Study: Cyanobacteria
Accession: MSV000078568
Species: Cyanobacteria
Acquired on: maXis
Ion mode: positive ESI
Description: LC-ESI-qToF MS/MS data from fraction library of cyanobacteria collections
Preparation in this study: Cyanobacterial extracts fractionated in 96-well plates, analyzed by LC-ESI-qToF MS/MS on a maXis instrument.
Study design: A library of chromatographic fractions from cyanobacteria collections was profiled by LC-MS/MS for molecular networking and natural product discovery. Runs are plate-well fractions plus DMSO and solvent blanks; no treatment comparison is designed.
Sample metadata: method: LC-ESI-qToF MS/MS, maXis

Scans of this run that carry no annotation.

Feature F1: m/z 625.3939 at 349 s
peaks <- data.frame(x = c(625.3884, 473.7827, 426.4989, 424.8979, 415.5092, 359.6722, 354.2179, 210.1161, 177.1124, 148.9085),
  y = c(1.00, 0.10, 0.08, 0.08, 0.08, 0.08, 0.08, 0.11, 0.10, 0.08))

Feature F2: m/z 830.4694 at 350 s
peaks <- data.frame(x = c(830.4647, 828.5018, 751.9944, 744.4510, 743.4609, 732.4090, 648.3565, 647.3621, 646.3389, 470.3415),
  y = c(1.00, 0.36, 0.08, 0.16, 0.17, 0.09, 0.13, 0.22, 0.12, 0.09))

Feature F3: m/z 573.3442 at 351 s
peaks <- data.frame(x = c(573.3450, 534.1036, 533.1052, 385.0892, 359.0649, 325.0769, 292.9147, 194.0544, 193.0504, 149.0237),
  y = c(0.73, 0.19, 0.29, 0.42, 0.12, 0.12, 0.12, 0.12, 0.97, 1.00))

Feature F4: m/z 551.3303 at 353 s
peaks <- data.frame(x = c(551.3283, 549.3403, 548.3192, 540.8647, 517.5097, 471.1273, 464.4058, 361.1945, 262.9210, 144.0731),
  y = c(1.00, 0.37, 0.22, 0.14, 0.16, 0.13, 0.17, 0.14, 0.14, 0.15))

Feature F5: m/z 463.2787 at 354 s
peaks <- data.frame(x = c(463.2742, 461.3452, 452.2958, 394.2051, 365.1389, 344.2719, 267.1252, 211.0430, 198.9991, 163.0667),
  y = c(1.00, 0.11, 0.12, 0.11, 0.21, 0.11, 0.11, 0.11, 0.13, 0.14))

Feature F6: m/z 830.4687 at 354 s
peaks <- data.frame(x = c(830.4659, 828.5056, 826.9755, 744.4586, 734.4342, 733.4171, 713.3777, 708.3987, 648.3364, 360.2159),
  y = c(1.00, 0.10, 0.05, 0.06, 0.08, 0.06, 0.07, 0.05, 0.06, 0.05))

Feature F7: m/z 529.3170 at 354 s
peaks <- data.frame(x = c(529.3179, 527.3461, 526.8195, 456.2482, 365.2368, 341.6962, 221.1357, 211.1123, 177.1124, 121.0692),
  y = c(1.00, 0.10, 0.12, 0.11, 0.07, 0.07, 0.08, 0.07, 0.08, 0.07))

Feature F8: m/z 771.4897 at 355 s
peaks <- data.frame(x = c(771.4828, 737.4381, 588.1845, 570.7607, 362.9209, 304.1385, 283.2000, 193.1929, 158.9617, 135.0044),
  y = c(1.00, 0.12, 0.09, 0.09, 0.09, 0.09, 0.11, 0.09, 0.09, 0.09))

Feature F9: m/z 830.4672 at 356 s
peaks <- data.frame(x = c(830.4661, 828.5073, 827.4688, 714.3936, 708.3602, 692.3542, 686.4081, 648.3572, 549.2866, 452.2037),
  y = c(1.00, 0.07, 0.07, 0.07, 0.06, 0.07, 0.06, 0.10, 0.10, 0.08))

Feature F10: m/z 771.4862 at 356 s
peaks <- data.frame(x = c(771.4857, 691.5051, 583.2443, 575.4048, 465.2381, 461.0334, 316.8716, 243.1285, 235.1323, 163.1125),
  y = c(1.00, 0.06, 0.05, 0.05, 0.05, 0.06, 0.06, 0.06, 0.05, 0.06))

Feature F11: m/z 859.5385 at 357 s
peaks <- data.frame(x = c(859.5382, 857.3557, 812.7509, 793.2770, 707.9154, 671.2922, 573.1071, 243.1473, 217.0746, 214.0774),
  y = c(1.00, 0.09, 0.06, 0.06, 0.06, 0.06, 0.06, 0.06, 0.07, 0.07))

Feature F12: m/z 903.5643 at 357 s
peaks <- data.frame(x = c(903.5663, 826.3641, 821.2587, 663.4333, 539.3162, 362.9250, 342.2337, 329.2159, 213.1334, 177.0914),
  y = c(1.00, 0.09, 0.08, 0.08, 0.08, 0.08, 0.09, 0.08, 0.09, 0.10))

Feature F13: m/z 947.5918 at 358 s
peaks <- data.frame(x = c(947.5969, 943.9864, 943.6320, 887.3566, 885.8577, 871.6259, 765.5050, 531.1229, 373.1698, 239.1338),
  y = c(1.00, 0.11, 0.08, 0.08, 0.08, 0.07, 0.09, 0.08, 0.07, 0.09))

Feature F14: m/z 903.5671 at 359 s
peaks <- data.frame(x = c(903.5656, 899.6020, 893.1798, 880.9843, 825.4094, 783.5557, 613.2980, 577.1396, 486.2016, 430.9111),
  y = c(1.00, 0.07, 0.05, 0.05, 0.06, 0.05, 0.05, 0.08, 0.05, 0.05))

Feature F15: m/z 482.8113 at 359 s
peaks <- data.frame(x = c(480.5368, 474.8060, 474.2940, 451.2092, 411.7270, 411.7135, 411.2300, 312.2243, 287.1816, 151.1164),
  y = c(0.56, 0.51, 0.82, 0.45, 0.44, 0.49, 1.00, 0.48, 0.59, 0.46))

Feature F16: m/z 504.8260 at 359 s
peaks <- data.frame(x = c(503.3055, 503.2657, 440.0455, 433.7381, 399.1325, 371.1662, 355.7325, 322.1351, 291.8841, 276.1527),
  y = c(0.72, 0.72, 0.65, 0.95, 0.87, 1.00, 0.71, 0.68, 0.69, 0.73))

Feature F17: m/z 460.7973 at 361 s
peaks <- data.frame(x = c(460.8021, 410.2575, 408.6511, 389.2083, 337.6807, 331.1714, 291.2300, 144.0778, 137.8466, 133.0861),
  y = c(0.63, 0.41, 0.48, 0.47, 0.41, 0.42, 0.51, 0.41, 0.38, 1.00))

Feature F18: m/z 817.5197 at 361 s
peaks <- data.frame(x = c(817.5167, 815.5115, 814.4828, 813.6736, 813.4775, 810.2787, 770.4799, 690.3751, 415.1037, 214.1441),
  y = c(0.15, 1.00, 0.24, 0.03, 0.23, 0.03, 0.03, 0.03, 0.03, 0.03))

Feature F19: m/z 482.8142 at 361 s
peaks <- data.frame(x = c(482.8197, 480.2809, 387.1852, 339.1851, 323.1606, 239.0197, 232.1366, 199.1282, 192.0413, 144.1041),
  y = c(1.00, 0.44, 0.46, 0.49, 0.45, 0.45, 0.56, 0.49, 0.49, 0.45))

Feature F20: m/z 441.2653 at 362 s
peaks <- data.frame(x = c(441.2635, 439.2630, 438.7939, 438.7563, 438.2480, 371.1590, 367.7238, 367.6971, 221.1415, 118.0754),
  y = c(1.00, 0.04, 0.03, 0.04, 0.06, 0.05, 0.03, 0.04, 0.04, 0.02))

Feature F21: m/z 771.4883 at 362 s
peaks <- data.frame(x = c(771.4852, 768.6008, 767.5356, 710.2404, 564.9572, 549.7899, 489.1627, 399.2101, 382.0384, 108.0581),
  y = c(1.00, 0.03, 0.03, 0.02, 0.02, 0.02, 0.02, 0.02, 0.02, 0.02))

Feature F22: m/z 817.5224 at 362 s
peaks <- data.frame(x = c(817.5141, 815.5112, 815.2475, 814.4850, 813.4808, 771.4664, 708.7247, 695.4382, 385.0739, 214.1382),
  y = c(0.24, 1.00, 0.02, 0.10, 0.23, 0.02, 0.02, 0.04, 0.02, 0.02))

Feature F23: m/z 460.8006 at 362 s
peaks <- data.frame(x = c(439.7138, 417.8607, 393.6639, 389.7199, 389.2157, 298.1617, 293.2349, 217.1066, 188.1023, 177.1070),
  y = c(0.53, 0.47, 0.68, 0.53, 1.00, 0.58, 0.48, 0.46, 0.58, 0.52))

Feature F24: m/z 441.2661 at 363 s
peaks <- data.frame(x = c(441.2638, 439.2656, 438.7581, 438.2561, 430.2857, 372.1651, 371.1613, 367.2007, 237.0366, 199.1271),
  y = c(1.00, 0.02, 0.02, 0.02, 0.02, 0.01, 0.01, 0.01, 0.01, 0.01))

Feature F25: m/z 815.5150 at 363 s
peaks <- data.frame(x = c(815.5114, 813.4776, 812.4779, 811.5759, 795.4796, 794.4651, 750.4745, 694.4232, 693.4119, 690.3680),
  y = c(1.00, 0.18, 0.29, 0.02, 0.02, 0.02, 0.02, 0.03, 0.03, 0.02))

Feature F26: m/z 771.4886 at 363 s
peaks <- data.frame(x = c(771.4861, 685.3697, 401.1562, 355.0869, 351.1015, 287.1712, 273.1584, 223.2115, 206.1348, 163.9927),
  y = c(1.00, 0.05, 0.01, 0.01, 0.01, 0.01, 0.01, 0.01, 0.01, 0.01))

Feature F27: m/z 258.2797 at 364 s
peaks <- data.frame(x = c(258.2782, 256.3008, 256.2650, 239.1734, 228.1462, 218.0015, 190.1654, 189.0339, 178.9972, 127.0387),
  y = c(1.00, 0.63, 0.08, 0.08, 0.07, 0.11, 0.09, 0.13, 0.09, 0.09))

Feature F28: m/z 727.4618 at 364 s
peaks <- data.frame(x = c(727.4594, 724.5155, 723.5021, 641.3513, 565.2409, 507.3980, 438.9106, 271.1473, 249.1119, 170.0922),
  y = c(1.00, 0.01, 0.02, 0.02, 0.01, 0.01, 0.01, 0.01, 0.01, 0.01))

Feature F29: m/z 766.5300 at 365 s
peaks <- data.frame(x = c(766.5303, 763.5195, 749.5031, 672.6787, 469.9359, 347.2240, 288.9137, 269.0243, 226.9492, 147.0768),
  y = c(1.00, 0.18, 0.23, 0.14, 0.13, 0.14, 0.19, 0.12, 0.14, 0.12))

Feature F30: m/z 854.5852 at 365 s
peaks <- data.frame(x = c(854.5878, 807.0761, 771.5216, 751.3235, 387.6628, 376.8875, 291.2430, 221.1504, 191.1050, 180.0877),
  y = c(1.00, 0.55, 0.49, 0.54, 0.57, 0.51, 0.53, 0.67, 0.53, 0.49))

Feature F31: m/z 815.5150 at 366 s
peaks <- data.frame(x = c(815.5138, 813.4794, 812.5659, 812.4799, 811.5602, 693.4266, 571.3159, 307.1892, 260.1121, 71.9736),
  y = c(1.00, 0.04, 0.01, 0.03, 0.01, 0.01, 0.01, 0.01, 0.01, 0.01))

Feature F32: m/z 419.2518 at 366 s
peaks <- data.frame(x = c(419.2504, 417.2492, 417.2208, 416.2410, 401.1845, 293.1431, 249.7437, 247.1251, 204.9825, 178.1599),
  y = c(1.00, 0.03, 0.03, 0.06, 0.02, 0.03, 0.02, 0.02, 0.03, 0.02))

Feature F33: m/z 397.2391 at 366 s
peaks <- data.frame(x = c(397.2377, 395.2217, 394.7282, 394.2260, 325.0233, 276.1196, 229.1001, 175.1031, 165.0903, 134.0951),
  y = c(1.00, 0.04, 0.12, 0.20, 0.05, 0.04, 0.04, 0.05, 0.08, 0.06))

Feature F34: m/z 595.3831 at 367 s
peaks <- data.frame(x = c(595.3811, 578.1238, 577.1245, 414.5083, 401.7627, 293.1773, 246.1034, 205.1222, 186.0886, 149.0300),
  y = c(1.00, 0.02, 0.04, 0.02, 0.03, 0.02, 0.02, 0.03, 0.02, 0.02))

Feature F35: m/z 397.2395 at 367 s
peaks <- data.frame(x = c(397.2378, 395.2331, 394.7260, 394.2288, 323.1787, 251.1234, 218.0958, 205.0966, 183.1005, 168.0692),
  y = c(1.00, 0.07, 0.08, 0.10, 0.04, 0.05, 0.04, 0.05, 0.04, 0.04))

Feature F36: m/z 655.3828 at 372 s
peaks <- data.frame(x = c(655.3804, 653.2389, 631.3193, 622.9089, 607.4089, 568.2204, 338.2390, 337.2313, 319.2288, 149.0929),
  y = c(1.00, 0.16, 0.11, 0.12, 0.14, 0.13, 0.27, 0.17, 0.12, 0.10))

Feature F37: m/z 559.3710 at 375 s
peaks <- data.frame(x = c(559.3725, 541.3550, 360.2011, 359.1962, 347.1920, 346.1834, 345.1786, 329.1824, 148.0738, 121.0409),
  y = c(0.41, 0.10, 0.15, 0.64, 0.16, 0.22, 1.00, 0.38, 0.16, 0.11))

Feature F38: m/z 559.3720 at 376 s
peaks <- data.frame(x = c(559.3717, 377.2043, 361.2040, 360.1997, 359.1958, 346.1799, 345.1788, 329.1835, 316.1794, 148.0766),
  y = c(0.45, 0.14, 0.13, 0.23, 0.74, 0.20, 1.00, 0.33, 0.11, 0.15))

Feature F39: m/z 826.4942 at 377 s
peaks <- data.frame(x = c(826.4907, 808.4963, 773.7959, 757.9601, 731.3921, 708.3286, 707.4299, 659.5188, 611.2715, 341.2204),
  y = c(1.00, 0.20, 0.16, 0.16, 0.16, 0.21, 0.20, 0.15, 0.16, 0.20))

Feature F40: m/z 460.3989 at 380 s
peaks <- data.frame(x = c(460.3991, 443.3283, 377.1955, 363.2019, 337.1598, 315.1782, 219.0929, 215.0874, 171.0611, 134.0987),
  y = c(1.00, 0.11, 0.23, 0.11, 0.15, 0.11, 0.26, 0.11, 0.12, 0.11))

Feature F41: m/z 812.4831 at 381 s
peaks <- data.frame(x = c(812.4753, 808.4998, 768.1112, 726.4471, 438.1405, 419.1793, 374.0621, 332.2010, 197.0088, 187.1624),
  y = c(1.00, 0.41, 0.36, 0.38, 0.36, 0.39, 0.36, 0.49, 0.35, 0.35))

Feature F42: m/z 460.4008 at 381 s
peaks <- data.frame(x = c(460.3992, 441.3170, 378.2014, 377.1940, 347.1911, 337.1633, 315.1778, 219.0944, 199.0983, 133.0820),
  y = c(1.00, 0.04, 0.04, 0.04, 0.03, 0.05, 0.06, 0.06, 0.05, 0.03))

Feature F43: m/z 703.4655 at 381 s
peaks <- data.frame(x = c(703.4625, 456.3059, 438.3018, 325.2134, 297.2116, 238.1803, 229.1585, 228.1582, 212.1264, 194.1194),
  y = c(1.00, 0.12, 0.10, 0.13, 0.16, 0.11, 0.09, 0.19, 0.11, 0.18))

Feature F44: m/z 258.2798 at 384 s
peaks <- data.frame(x = c(258.2798, 256.2918, 256.1931, 240.1374, 238.0489, 219.1432, 187.1296, 181.0674, 172.0624, 123.0233),
  y = c(1.00, 0.06, 0.07, 0.08, 0.06, 0.06, 0.06, 0.08, 0.08, 0.06))

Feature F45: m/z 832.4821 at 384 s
peaks <- data.frame(x = c(832.4791, 830.4653, 829.5136, 828.4957, 731.3903, 713.4002, 708.3529, 452.2194, 424.8942, 385.1758),
  y = c(0.38, 1.00, 0.22, 0.21, 0.10, 0.10, 0.10, 0.10, 0.09, 0.11))

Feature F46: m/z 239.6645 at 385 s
peaks <- data.frame(x = c(227.1280, 225.1452, 218.1328, 201.1833, 196.1070, 181.1174, 165.1040, 161.1391, 137.0746, 135.0855),
  y = c(0.79, 0.97, 1.00, 0.40, 0.88, 0.41, 0.45, 0.48, 0.44, 0.40))

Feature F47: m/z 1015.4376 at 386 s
peaks <- data.frame(x = c(1015.4393, 901.3614, 827.3478, 825.3644, 739.3076, 729.2970, 643.2612, 557.2249, 539.2098, 471.1840),
  y = c(1.00, 0.16, 0.15, 0.16, 0.32, 0.15, 0.21, 0.18, 0.19, 0.15))

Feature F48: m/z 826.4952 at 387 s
peaks <- data.frame(x = c(826.4924, 808.4798, 782.4583, 764.4934, 725.4350, 707.4317, 705.3809, 704.3856, 612.3538, 288.1589),
  y = c(1.00, 0.02, 0.03, 0.01, 0.02, 0.06, 0.02, 0.04, 0.02, 0.02))

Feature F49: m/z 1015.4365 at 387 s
peaks <- data.frame(x = c(1015.4355, 933.4402, 911.3923, 739.3077, 625.2474, 567.2408, 539.2172, 453.1699, 367.1364, 259.2049),
  y = c(1.00, 0.09, 0.14, 0.11, 0.09, 0.12, 0.12, 0.11, 0.13, 0.10))

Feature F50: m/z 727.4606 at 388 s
peaks <- data.frame(x = c(727.4591, 725.4470, 708.9798, 683.1231, 657.4202, 614.3666, 613.3638, 612.3570, 458.7168, 186.0805),
  y = c(1.00, 0.49, 0.06, 0.06, 0.06, 0.08, 0.11, 0.31, 0.06, 0.07))

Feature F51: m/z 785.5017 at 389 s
peaks <- data.frame(x = c(785.5016, 783.9126, 629.3867, 600.2957, 536.2847, 442.0304, 437.1206, 391.2246, 271.1140, 162.1256),
  y = c(1.00, 0.09, 0.09, 0.10, 0.09, 0.12, 0.09, 0.09, 0.10, 0.12))

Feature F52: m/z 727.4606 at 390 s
peaks <- data.frame(x = c(727.4578, 725.4443, 697.8558, 655.8140, 613.4213, 613.3727, 612.3598, 603.7861, 274.1330, 234.1176),
  y = c(1.00, 0.71, 0.07, 0.06, 0.07, 0.09, 0.11, 0.06, 0.06, 0.07))

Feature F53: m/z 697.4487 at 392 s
peaks <- data.frame(x = c(697.4485, 694.4818, 618.8637, 618.7598, 602.7891, 430.2878, 385.1733, 340.9391, 187.1189, 111.0759),
  y = c(1.00, 0.08, 0.08, 0.08, 0.10, 0.08, 0.08, 0.08, 0.08, 0.10))

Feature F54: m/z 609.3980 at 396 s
peaks <- data.frame(x = c(609.3966, 578.0233, 550.7330, 498.7676, 434.1512, 429.1246, 336.2236, 251.0156, 229.1001, 143.0861),
  y = c(1.00, 0.09, 0.09, 0.09, 0.11, 0.09, 0.09, 0.09, 0.09, 0.10))

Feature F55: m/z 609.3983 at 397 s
peaks <- data.frame(x = c(609.3955, 577.8699, 511.8313, 471.7407, 416.2761, 385.1751, 335.1481, 285.1150, 271.1498, 159.0645),
  y = c(1.00, 0.08, 0.08, 0.09, 0.08, 0.09, 0.08, 0.08, 0.10, 0.08))

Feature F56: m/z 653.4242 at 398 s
peaks <- data.frame(x = c(653.4227, 651.9062, 651.3654, 646.8411, 611.3480, 606.3796, 381.0708, 363.3266, 292.1118, 115.0723),
  y = c(1.00, 0.04, 0.16, 0.04, 0.05, 0.04, 0.04, 0.04, 0.04, 0.04))

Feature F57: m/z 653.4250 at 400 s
peaks <- data.frame(x = c(653.4196, 651.3697, 650.4649, 622.6359, 577.0906, 416.1909, 342.1561, 259.1183, 213.1147, 199.0946),
  y = c(1.00, 0.26, 0.07, 0.05, 0.06, 0.06, 0.06, 0.05, 0.07, 0.06))

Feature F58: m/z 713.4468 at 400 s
peaks <- data.frame(x = c(713.4442, 680.4315, 666.0438, 601.3637, 600.3602, 597.8116, 490.2399, 385.2458, 362.9474, 290.1679),
  y = c(1.00, 0.05, 0.04, 0.10, 0.35, 0.05, 0.04, 0.05, 0.05, 0.04))

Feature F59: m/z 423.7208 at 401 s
peaks <- data.frame(x = c(423.7193, 421.2782, 421.2477, 379.4027, 356.1483, 339.2916, 311.2021, 220.1723, 220.1172, 121.1052),
  y = c(1.00, 0.10, 0.10, 0.10, 0.09, 0.08, 0.08, 0.09, 0.09, 0.07))

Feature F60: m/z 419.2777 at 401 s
peaks <- data.frame(x = c(419.2778, 416.2276, 349.4114, 319.2171, 294.1422, 293.1364, 270.1222, 209.9403, 159.0470, 155.0452),
  y = c(1.00, 0.10, 0.08, 0.10, 0.09, 0.08, 0.09, 0.08, 0.08, 0.09))
